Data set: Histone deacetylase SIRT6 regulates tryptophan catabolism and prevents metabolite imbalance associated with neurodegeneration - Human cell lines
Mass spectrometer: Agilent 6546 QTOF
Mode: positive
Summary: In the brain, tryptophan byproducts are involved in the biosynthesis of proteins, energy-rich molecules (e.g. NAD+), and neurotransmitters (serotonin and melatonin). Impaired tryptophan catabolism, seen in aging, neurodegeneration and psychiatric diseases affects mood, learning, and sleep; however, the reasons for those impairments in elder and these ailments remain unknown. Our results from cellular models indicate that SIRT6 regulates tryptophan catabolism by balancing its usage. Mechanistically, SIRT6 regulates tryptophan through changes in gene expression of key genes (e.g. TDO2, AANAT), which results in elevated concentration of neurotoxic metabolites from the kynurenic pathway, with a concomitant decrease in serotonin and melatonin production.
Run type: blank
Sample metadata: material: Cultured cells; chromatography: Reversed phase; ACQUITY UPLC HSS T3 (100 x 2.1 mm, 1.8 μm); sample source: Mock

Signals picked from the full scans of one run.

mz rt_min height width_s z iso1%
279.039 10.72 1.5e5 6 - -
274.273 10.78 2.7e5 5 1 20
213.146 10.80 3.5e5 6 1 12
191.164 10.80 2.4e5 5 - -
230.247 10.82 7.9e4 6 - -
158.154 10.86 1.7e5 5 - -
290.268 10.86 1.0e5 5 - -
343.295 10.99 7.8e4 5 - -
207.135 11.16 2.1e5 5 1 14
345.086 11.16 1.7e5 6 1 26
185.153 11.16 1.5e5 10 1 12
227.125 11.22 4.4e5 5 1 11
205.143 11.22 2.4e5 5 1 11
222.170 11.22 1.3e5 5 - -
250.201 11.22 6.1e4 5 - -
158.154 11.26 2.9e5 5 1 11
214.252 11.26 1.3e5 8 1 16
228.195 11.28 1.1e5 11 1 17
250.177 11.28 1.1e5 11 1 16
199.180 11.30 9.8e4 6 - -
230.247 11.32 1.2e5 5 1 14
198.185 11.41 7.2e4 6 1 16
158.154 11.47 9.5e4 6 - -
170.154 11.47 6.0e4 5 - -
172.169 11.49 3.8e5 6 1 13
272.258 11.49 1.6e5 6 1 18
355.245 11.59 6.7e4 5 - -
333.263 11.61 5.7e4 5 - -
229.190 11.61 5.3e4 5 - -
158.154 11.64 1.1e6 5 1 10
249.205 11.70 8.1e4 6 1 18
271.187 11.72 1.3e5 6 - -
255.159 11.72 1.1e5 5 - -
272.186 11.72 9.0e4 4 - -
658.237 11.72 6.0e4 169 - -
172.169 11.74 9.6e4 5 - -
919.993 11.74 6.4e4 177 - -
214.089 11.76 1.4e5 8 1 13
351.213 11.76 5.6e4 6 - -
270.315 11.80 1.1e5 5 - -
919.491 11.82 7.0e4 173 - -
657.233 11.84 1.9e5 174 - -
309.226 11.93 1.7e5 5 1 17
287.243 11.93 1.4e5 5 1 17
227.211 11.93 9.0e4 5 - -
277.179 12.01 1.1e5 5 1 18
172.169 12.03 1.3e6 5 1 11
446.310 12.16 5.9e4 5 - -
258.279 12.20 1.7e5 8 1 22
304.299 12.24 2.7e5 6 1 27
223.096 12.24 1.1e5 5 - -
177.054 12.24 6.6e4 5 - -
245.078 12.24 6.1e4 5 - -
89.008 12.30 6.6e4 143 - -
243.206 12.35 6.6e4 6 - -
265.188 12.35 5.9e4 6 - -
421.317 12.43 1.2e6 5 1 28
393.285 12.43 1.2e6 5 1 24
398.241 12.43 9.6e5 5 1 23
376.259 12.43 2.7e5 5 1 24
414.214 12.43 9.7e4 5 - -
788.461 12.43 9.6e4 179 1 26
460.268 12.58 6.0e4 5 - -
213.148 12.62 1.1e5 6 - -
195.137 12.62 7.5e4 6 - -
773.944 12.62 7.3e4 164 2 86
92.503 12.62 6.9e4 149 - -
787.959 12.64 1.1e5 183 - -
90.507 12.66 9.6e5 158 - -
300.289 12.66 7.9e4 6 1 23
242.284 12.68 1.7e5 8 1 20
288.253 12.68 1.5e5 6 1 23
310.235 12.68 1.3e5 6 1 18
111.020 12.70 2.7e5 150 1 3
91.504 12.72 3.8e5 148 - -
227.211 12.72 2.6e5 6 1 16
366.139 12.72 1.2e5 183 - -
91.008 12.72 7.6e4 145 - -
209.190 12.72 7.6e4 10 1 17
297.110 12.74 1.2e5 5 1 18
213.148 12.74 1.1e5 5 - -
69.993 12.76 5.9e4 143 - -
402.357 12.85 6.3e4 6 1 26
112.018 12.91 1.1e5 154 - -
547.471 12.91 6.4e4 200 - -
184.985 12.93 2.0e5 162 1 8
197.153 12.93 5.9e4 6 - -
332.330 12.95 1.5e5 6 1 29
227.164 13.01 1.2e5 5 - -
186.981 13.03 8.5e4 150 - -
270.315 13.03 5.7e4 10 1 25
284.331 13.06 9.0e5 8 1 19
337.234 13.14 1.2e5 5 1 22
170.096 13.20 6.4e4 5 1 17
326.377 13.22 9.6e4 5 1 29
167.070 13.33 6.0e4 6 - -
209.153 13.35 9.8e4 5 1 17
105.042 13.39 1.1e5 315 - -
299.182 13.43 8.9e4 6 1 20
294.227 13.43 8.3e4 6 - -
200.200 13.56 1.8e5 6 1 15
64.016 13.58 4.3e6 481 - -
262.180 13.66 4.4e5 5 1 18
197.153 13.66 8.8e4 5 1 13
312.362 13.72 5.4e5 10 1 23
65.019 13.77 1.1e5 492 - -
824.526 13.77 5.5e4 180 - -
257.147 13.83 5.5e4 101 1 16
140.068 13.91 3.7e5 137 - -
313.234 13.91 1.8e5 13 1 20
336.310 13.91 1.7e5 14 1 25
312.229 13.91 1.3e5 8 - -
267.171 13.91 1.1e5 6 1 14
289.153 13.91 6.6e4 6 1 14
380.336 13.91 5.7e4 15 1 27
308.279 13.93 9.4e4 13 1 21
357.260 13.93 7.0e4 14 1 26
352.305 13.93 6.1e4 13 1 22
266.211 14.06 1.6e5 15 1 21
243.135 14.06 1.3e5 14 1 17
235.169 14.12 1.3e5 5 1 19
156.042 14.14 7.8e4 137 - -
249.184 14.14 5.5e4 5 - -
322.237 14.27 1.4e5 5 1 23
269.208 14.39 8.2e4 6 1 18
277.179 14.41 2.1e5 5 1 23
262.143 14.41 7.2e4 5 - -
384.310 14.43 6.3e4 9 1 24
219.174 14.52 2.2e5 5 1 19
281.172 14.56 2.7e6 5 1 18
259.190 14.56 1.4e6 5 1 16
304.248 14.56 8.5e5 5 1 17
213.148 14.56 2.9e5 5 1 14
297.145 14.56 8.7e4 5 - -
101.071 14.62 2.6e5 178 1 5
59.060 14.62 5.5e4 205 - -
383.203 14.64 8.5e4 5 - -
406.279 14.64 8.4e4 5 - -
90.976 14.64 8.3e4 142 - -
760.510 14.68 6.2e4 162 1 51
144.982 14.71 6.2e5 165 1 5
790.557 14.71 2.7e5 179 1 47
124.087 14.71 1.8e5 138 - -
812.539 14.71 1.0e5 89 1 48
829.481 14.71 8.9e4 139 1 53
720.551 14.71 7.1e4 96 1 44
103.955 14.71 6.1e4 183 - -
279.158 14.73 2.0e5 6 1 22
324.216 14.73 1.9e5 8 1 24
301.140 14.73 1.8e5 8 1 21
60.044 14.85 4.7e5 311 - -
270.242 14.85 1.0e5 8 1 22
725.507 15.04 6.5e4 105 1 43
448.289 15.31 5.7e5 5 1 26
425.214 15.31 4.5e5 5 1 22
403.232 15.31 9.4e4 5 1 25
441.187 15.31 5.8e4 5 - -
864.523 15.33 5.6e4 8 1 52
889.744 15.35 7.0e4 155 - -
688.519 15.42 1.2e5 13 1 41
644.493 15.48 2.4e5 11 1 36
915.760 15.48 1.1e5 158 - -
649.448 15.48 6.9e4 11 1 35
600.467 15.52 3.8e5 11 1 34
605.422 15.52 1.0e5 13 1 33
628.498 15.52 7.3e4 13 1 38
556.441 15.56 5.4e5 13 1 31
561.396 15.56 1.5e5 13 1 35
584.472 15.56 1.2e5 13 1 36
512.415 15.60 7.4e5 13 1 30
517.370 15.60 2.0e5 13 1 33
540.446 15.60 2.0e5 13 1 33
468.389 15.65 8.3e5 11 1 27
496.420 15.65 4.0e5 13 1 29
473.344 15.65 3.6e5 11 1 28
424.362 15.67 6.5e5 13 1 25
429.318 15.67 6.3e5 11 1 26
452.394 15.67 5.0e5 11 1 28
408.367 15.69 6.8e5 11 1 24
380.336 15.69 4.5e5 11 1 23
385.292 15.69 3.4e5 11 1 25
363.310 15.69 6.1e4 11 - -
656.224 15.81 9.1e4 8 1 60
364.341 15.87 5.2e5 5 1 23
341.265 15.87 3.0e5 6 1 23
336.310 15.87 1.8e5 8 1 23
297.239 15.87 1.8e5 6 1 22
320.315 15.87 8.2e4 5 1 18
568.477 15.90 6.4e4 8 1 38
916.763 15.92 6.6e4 153 - -
682.361 15.96 5.5e4 5 - -
746.561 16.04 7.0e4 16 1 46
702.534 16.08 1.8e5 16 1 41
658.508 16.13 3.2e5 15 1 37
663.462 16.13 7.8e4 16 1 36
614.482 16.17 4.7e5 16 1 36
524.451 16.17 7.2e4 9 1 32
484.399 16.19 1.8e5 6 1 32
456.367 16.19 1.3e5 8 1 31
396.346 16.19 1.2e5 6 1 29
